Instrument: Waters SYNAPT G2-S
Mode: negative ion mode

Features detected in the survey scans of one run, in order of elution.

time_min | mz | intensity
5.66 | 367.175 | 9.0e2
5.66 | 304.913 | 8.8e2
5.66 | 220.061 | 7.6e2
5.66 | 188.035 | 6.4e2
5.66 | 447.092 | 4.5e2
5.68 | 303.181 | 8.5e2
5.68 | 236.093 | 7.9e2
5.68 | 535.249 | 6.5e2
5.68 | 316.079 | 5.1e2
5.68 | 431.166 | 4.6e2
5.68 | 321.857 | 4.4e2
5.71 | 248.093 | 1.5e3
5.71 | 525.232 | 1.5e3
5.71 | 360.913 | 8.1e2
5.71 | 582.879 | 6.5e2
5.71 | 232.924 | 5.1e2
5.71 | 361.092 | 4.7e2
5.71 | 331.118 | 4.6e2
5.71 | 547.214 | 4.4e2
5.71 | 351.217 | 4.3e2
5.72 | 269.045 | 1.8e3
5.72 | 395.206 | 1.5e3
5.72 | 349.151 | 1.4e3
5.72 | 268.064 | 5.0e2
5.72 | 463.195 | 4.6e2
5.74 | 424.154 | 1.0e3
5.74 | 295.081 | 9.6e2
5.74 | 349.002 | 7.9e2
5.74 | 371.132 | 6.9e2
5.74 | 150.916 | 6.3e2
5.74 | 293.101 | 5.2e2
5.76 | 233.092 | 1.3e3
5.76 | 430.207 | 1.0e3
5.76 | 329.103 | 1.0e3
5.76 | 239.071 | 7.1e2
5.76 | 204.066 | 7.0e2
5.76 | 307.078 | 5.3e2
5.76 | 363.017 | 4.5e2
5.78 | 242.139 | 7.2e2
5.79 | 375.156 | 2.2e3
5.79 | 243.160 | 1.9e3
5.79 | 357.145 | 8.8e2
5.79 | 288.977 | 8.2e2
5.79 | 678.355 | 7.8e2
5.79 | 311.147 | 7.0e2
5.79 | 157.087 | 5.6e2
5.81 | 217.108 | 2.9e3
5.81 | 239.090 | 2.1e3
5.81 | 393.065 | 1.0e3
5.81 | 466.196 | 5.8e2
5.81 | 284.113 | 5.1e2
5.83 | 274.069 | 2.7e3
5.83 | 341.102 | 1.4e3
5.83 | 74.025 | 5.8e2
5.84 | 319.064 | 3.9e3
5.84 | 403.083 | 1.1e3
5.84 | 137.024 | 8.1e2
5.84 | 518.869 | 7.2e2
5.84 | 285.169 | 6.4e2
5.84 | 383.171 | 4.4e2
5.86 | 303.122 | 1.5e3
5.86 | 514.891 | 9.8e2
5.86 | 339.045 | 9.3e2
5.86 | 249.928 | 8.8e2
5.86 | 181.941 | 7.2e2
5.86 | 285.040 | 5.4e2
5.86 | 263.128 | 5.0e2
5.86 | 360.023 | 4.4e2
5.89 | 281.114 | 1.8e3
5.89 | 303.095 | 1.1e3
5.89 | 179.029 | 1.1e3
5.89 | 283.154 | 1.1e3
5.89 | 145.087 | 6.0e2
5.89 | 315.181 | 4.9e2
5.91 | 163.034 | 2.7e3
5.91 | 343.129 | 1.4e3
5.91 | 477.173 | 6.6e2
5.91 | 373.129 | 6.4e2
5.91 | 162.025 | 6.2e2
5.91 | 261.113 | 6.0e2
5.92 | 379.212 | 3.5e3
5.92 | 793.334 | 2.1e3
5.92 | 447.199 | 1.6e3
5.92 | 385.185 | 1.6e3
5.92 | 317.139 | 1.5e3
5.92 | 388.994 | 1.1e3
5.92 | 429.210 | 7.7e2
5.92 | 395.080 | 6.0e2
5.92 | 248.093 | 5.8e2
5.92 | 527.318 | 4.6e2
5.92 | 403.139 | 4.3e2
5.94 | 367.012 | 1.9e3
5.94 | 617.291 | 7.1e2
5.94 | 563.282 | 4.6e2
5.96 | 359.020 | 2.4e3
5.96 | 447.092 | 1.6e3
5.96 | 455.187 | 1.3e3
5.96 | 427.007 | 1.2e3
5.96 | 469.074 | 1.1e3
5.96 | 440.986 | 1.0e3
5.96 | 494.995 | 8.7e2
5.96 | 319.212 | 5.6e2
5.98 | 361.222 | 3.2e3
5.98 | 257.082 | 3.1e3
5.98 | 372.999 | 3.1e3
5.98 | 271.061 | 1.2e3
5.98 | 209.094 | 1.0e3
5.98 | 663.264 | 9.8e2
5.98 | 365.195 | 8.5e2
5.98 | 378.158 | 6.0e2
5.98 | 289.070 | 5.4e2
5.98 | 271.109 | 5.3e2
5.98 | 339.101 | 5.0e2
5.98 | 263.005 | 4.3e2
5.99 | 144.046 | 3.3e3
5.99 | 267.089 | 1.0e3
5.99 | 819.878 | 7.4e2
5.99 | 165.055 | 4.8e2
6.01 | 273.076 | 1.4e3
6.01 | 184.098 | 8.4e2
6.01 | 252.085 | 5.6e2
6.01 | 327.087 | 4.7e2
6.01 | 266.139 | 4.3e2
6.03 | 381.191 | 2.9e3
6.03 | 329.103 | 1.4e3
6.03 | 325.139 | 1.1e3
6.03 | 536.279 | 9.5e2
6.03 | 449.179 | 4.8e2
6.04 | 284.111 | 2.9e3
6.04 | 241.087 | 1.6e3
6.04 | 251.090 | 9.9e2
6.04 | 229.108 | 6.3e2
6.04 | 241.051 | 6.0e2
6.04 | 245.093 | 5.8e2
6.04 | 199.098 | 5.5e2
6.04 | 546.987 | 5.1e2
6.07 | 417.118 | 3.1e3
6.07 | 548.097 | 1.8e3
6.07 | 389.030 | 1.6e3
6.07 | 439.100 | 1.3e3
6.07 | 411.014 | 1.0e3
6.07 | 430.010 | 6.2e2
6.07 | 1021.463 | 4.9e2
6.09 | 334.024 | 2.6e3
6.09 | 340.041 | 2.1e3
6.09 | 408.028 | 1.9e3
6.09 | 349.165 | 1.8e3
6.09 | 676.335 | 1.7e3
6.09 | 499.109 | 1.7e3
6.09 | 103.055 | 1.7e3
6.09 | 476.015 | 1.6e3
6.09 | 402.011 | 1.5e3
6.09 | 544.002 | 1.2e3
6.09 | 130.066 | 1.2e3
6.09 | 207.064 | 1.0e3
6.09 | 288.019 | 1.0e3
6.09 | 132.082 | 9.5e2
6.09 | 611.988 | 8.7e2
6.09 | 316.080 | 8.5e2
6.09 | 117.071 | 7.4e2
6.09 | 537.983 | 6.4e2
6.09 | 349.202 | 6.3e2
6.09 | 399.201 | 6.2e2
6.09 | 265.144 | 6.0e2
6.09 | 438.970 | 5.5e2
6.09 | 303.991 | 5.4e2
6.09 | 470.000 | 5.3e2
6.09 | 264.023 | 5.2e2
6.09 | 201.114 | 5.1e2
6.09 | 267.125 | 4.6e2
6.11 | 239.128 | 1.6e3
6.11 | 370.983 | 1.0e3
6.11 | 397.095 | 7.6e2
6.11 | 423.074 | 6.8e2
6.11 | 333.133 | 6.7e2
6.12 | 383.043 | 1.2e3
6.12 | 364.997 | 8.1e2
6.12 | 235.064 | 7.9e2
6.12 | 399.057 | 6.7e2
6.12 | 313.109 | 6.0e2
6.12 | 307.119 | 5.1e2
6.14 | 351.217 | 3.2e3
6.14 | 321.079 | 1.5e3
6.14 | 419.205 | 1.4e3
6.14 | 179.035 | 9.7e2
6.14 | 344.113 | 8.4e2
6.14 | 315.124 | 6.3e2
6.14 | 440.254 | 6.1e2
6.14 | 593.291 | 4.7e2
6.14 | 271.154 | 4.5e2
6.16 | 231.124 | 1.4e3
6.16 | 381.228 | 5.1e2
6.16 | 385.092 | 4.9e2
6.18 | 367.212 | 3.7e3
6.18 | 121.030 | 2.6e3
6.18 | 189.017 | 2.4e3
6.18 | 379.212 | 1.5e3
6.18 | 435.200 | 1.5e3
6.18 | 324.991 | 1.1e3
6.18 | 289.165 | 9.7e2
6.18 | 447.199 | 7.6e2
6.18 | 392.978 | 6.1e2
6.18 | 319.129 | 5.5e2
6.19 | 250.987 | 2.1e3
6.19 | 254.140 | 1.6e3
6.19 | 319.073 | 1.1e3
6.19 | 325.106 | 8.6e2
6.19 | 322.127 | 7.0e2
6.19 | 874.427 | 6.9e2
6.19 | 241.145 | 6.3e2
6.21 | 363.180 | 3.5e3
6.21 | 309.132 | 3.2e3
6.21 | 359.124 | 2.3e3
6.21 | 524.203 | 1.9e3
6.21 | 251.050 | 1.5e3
6.21 | 351.054 | 1.5e3
6.21 | 431.168 | 1.3e3
6.21 | 191.074 | 8.8e2
6.21 | 377.120 | 8.7e2
6.21 | 546.188 | 5.4e2
6.21 | 453.174 | 4.9e2
6.21 | 269.139 | 4.3e2
6.23 | 360.148 | 2.8e3
6.23 | 996.918 | 2.3e3
6.23 | 385.186 | 1.7e3
6.23 | 343.084 | 1.2e3
6.23 | 284.056 | 1.0e3
6.23 | 341.107 | 6.7e2
6.23 | 163.061 | 6.1e2
6.23 | 414.213 | 5.6e2
6.23 | 157.087 | 5.5e2
6.23 | 582.878 | 4.4e2
6.26 | 367.176 | 1.6e3
6.26 | 314.102 | 1.3e3
6.26 | 547.279 | 5.8e2
6.26 | 395.168 | 5.3e2
6.26 | 546.281 | 5.0e2
6.27 | 203.033 | 2.1e3
6.27 | 265.003 | 1.3e3
6.27 | 646.325 | 9.7e2
6.27 | 91.055 | 7.6e2
6.27 | 135.045 | 7.5e2
6.27 | 317.196 | 5.5e2
6.27 | 365.232 | 5.1e2
6.27 | 885.544 | 4.3e2
6.29 | 399.052 | 1.9e3
6.29 | 389.163 | 1.1e3
6.29 | 287.038 | 9.3e2
6.29 | 481.030 | 7.8e2
6.29 | 346.133 | 6.9e2
6.29 | 411.145 | 6.3e2
6.29 | 345.098 | 6.0e2
6.29 | 241.051 | 5.9e2
6.31 | 345.054 | 2.7e3
6.31 | 413.041 | 2.0e3
6.31 | 718.342 | 1.8e3
6.31 | 419.168 | 1.3e3
6.31 | 441.147 | 1.2e3
6.31 | 359.017 | 1.1e3
6.31 | 339.036 | 1.0e3
6.31 | 169.087 | 8.3e2
6.31 | 351.085 | 6.0e2
6.31 | 317.104 | 4.8e2
6.31 | 423.269 | 4.3e2
6.32 | 544.294 | 1.8e3
6.32 | 443.219 | 1.4e3
6.32 | 297.114 | 9.7e2
6.32 | 391.176 | 6.0e2
6.32 | 349.201 | 4.3e2
6.34 | 345.228 | 3.1e3
6.34 | 340.213 | 1.5e3
6.34 | 351.181 | 1.1e3
6.34 | 622.250 | 1.1e3
6.34 | 428.135 | 9.5e2
6.34 | 677.280 | 7.7e2
6.34 | 331.083 | 6.9e2
6.34 | 138.020 | 5.8e2
6.34 | 351.143 | 5.7e2
6.34 | 393.285 | 5.6e2
6.34 | 449.178 | 4.8e2
6.36 | 267.121 | 2.5e3
6.36 | 353.033 | 2.3e3
6.36 | 352.122 | 2.3e3
6.36 | 389.122 | 1.7e3
6.36 | 367.049 | 1.6e3
6.36 | 350.107 | 1.6e3
6.36 | 249.112 | 9.9e2
6.36 | 227.128 | 9.4e2
6.36 | 359.207 | 7.1e2
6.36 | 154.947 | 6.9e2
6.36 | 325.116 | 6.7e2
6.36 | 335.108 | 5.5e2
6.36 | 503.191 | 4.4e2
6.38 | 1051.552 | 3.2e3
6.38 | 786.231 | 3.2e3
6.38 | 351.217 | 1.6e3
6.38 | 712.227 | 1.3e3
6.38 | 644.239 | 1.1e3
6.38 | 436.224 | 1.0e3
6.38 | 517.209 | 9.4e2
6.38 | 626.297 | 8.0e2
6.38 | 922.203 | 6.9e2
6.38 | 574.239 | 6.8e2
6.38 | 421.257 | 5.7e2
6.38 | 666.222 | 5.2e2
6.38 | 149.062 | 4.8e2
6.38 | 604.252 | 4.5e2
6.38 | 734.210 | 4.4e2
6.39 | 299.056 | 1.2e3
6.39 | 377.197 | 7.7e2
6.39 | 369.191 | 6.5e2
6.39 | 679.302 | 4.5e2
6.41 | 449.215 | 3.4e3
6.41 | 409.186 | 2.3e3
6.41 | 634.319 | 1.6e3
6.41 | 74.025 | 1.4e3
6.41 | 295.155 | 8.1e2
6.41 | 219.060 | 6.5e2
6.41 | 539.322 | 6.5e2
6.41 | 487.218 | 5.2e2
6.41 | 473.143 | 4.9e2
6.41 | 679.290 | 4.7e2
6.44 | 315.050 | 2.2e3
6.44 | 171.103 | 1.7e3
6.44 | 243.124 | 1.1e3
6.44 | 239.091 | 9.2e2
6.44 | 510.252 | 9.0e2
6.44 | 598.238 | 8.8e2
6.44 | 361.223 | 8.5e2
6.44 | 536.265 | 8.2e2
6.44 | 621.264 | 7.1e2
6.44 | 333.095 | 6.2e2
6.44 | 397.185 | 5.1e2
6.44 | 399.200 | 4.3e2
6.44 | 594.231 | 4.2e2
6.46 | 333.132 | 9.3e2
6.46 | 265.144 | 7.2e2
6.47 | 503.231 | 1.9e3
6.47 | 236.096 | 1.7e3
6.47 | 327.133 | 5.7e2
6.47 | 378.200 | 5.3e2
6.47 | 525.211 | 5.1e2
6.49 | 335.059 | 3.8e3
6.49 | 253.050 | 2.4e3
6.49 | 261.113 | 1.4e3
6.49 | 655.377 | 1.1e3
6.49 | 331.117 | 9.8e2
6.49 | 344.216 | 9.7e2
6.49 | 525.195 | 7.7e2
6.49 | 549.305 | 5.8e2
6.49 | 435.202 | 5.3e2
6.49 | 351.053 | 4.7e2
6.51 | 365.195 | 1.4e3
6.51 | 367.211 | 1.4e3
6.51 | 267.160 | 1.4e3
6.51 | 433.184 | 7.6e2
6.51 | 335.148 | 6.5e2
6.51 | 437.170 | 5.4e2
6.51 | 461.179 | 5.1e2
6.51 | 541.246 | 4.6e2
6.51 | 596.241 | 4.5e2
6.51 | 547.177 | 4.3e2
6.52 | 257.082 | 2.8e3
6.52 | 211.043 | 2.4e3
6.52 | 273.171 | 1.8e3
6.52 | 341.157 | 5.6e2
6.52 | 533.278 | 5.2e2
6.52 | 285.077 | 4.4e2
6.54 | 411.199 | 2.5e3
6.54 | 648.242 | 1.2e3
6.54 | 716.228 | 1.0e3
6.54 | 255.113 | 6.8e2
6.54 | 784.211 | 5.3e2
6.54 | 157.087 | 4.4e2
6.56 | 433.220 | 2.1e3
6.56 | 339.133 | 2.0e3
6.56 | 301.144 | 1.3e3
6.56 | 345.146 | 1.2e3
6.56 | 259.097 | 1.1e3
6.56 | 327.085 | 8.6e2
6.56 | 521.309 | 7.4e2
6.56 | 578.236 | 6.7e2
6.56 | 407.173 | 6.6e2
6.56 | 397.167 | 4.6e2
6.58 | 315.123 | 3.2e3
6.58 | 347.243 | 2.1e3
6.58 | 543.256 | 8.7e2
6.58 | 353.051 | 8.4e2
6.58 | 273.062 | 7.1e2
6.58 | 394.194 | 4.7e2
6.58 | 293.141 | 4.3e2
6.59 | 243.124 | 3.5e3
6.59 | 265.106 | 2.9e3
6.59 | 544.278 | 9.0e2
6.59 | 571.262 | 8.9e2
6.59 | 401.083 | 7.0e2
6.59 | 333.091 | 5.2e2
6.59 | 479.187 | 5.0e2
6.59 | 559.246 | 4.9e2
6.59 | 415.232 | 4.8e2
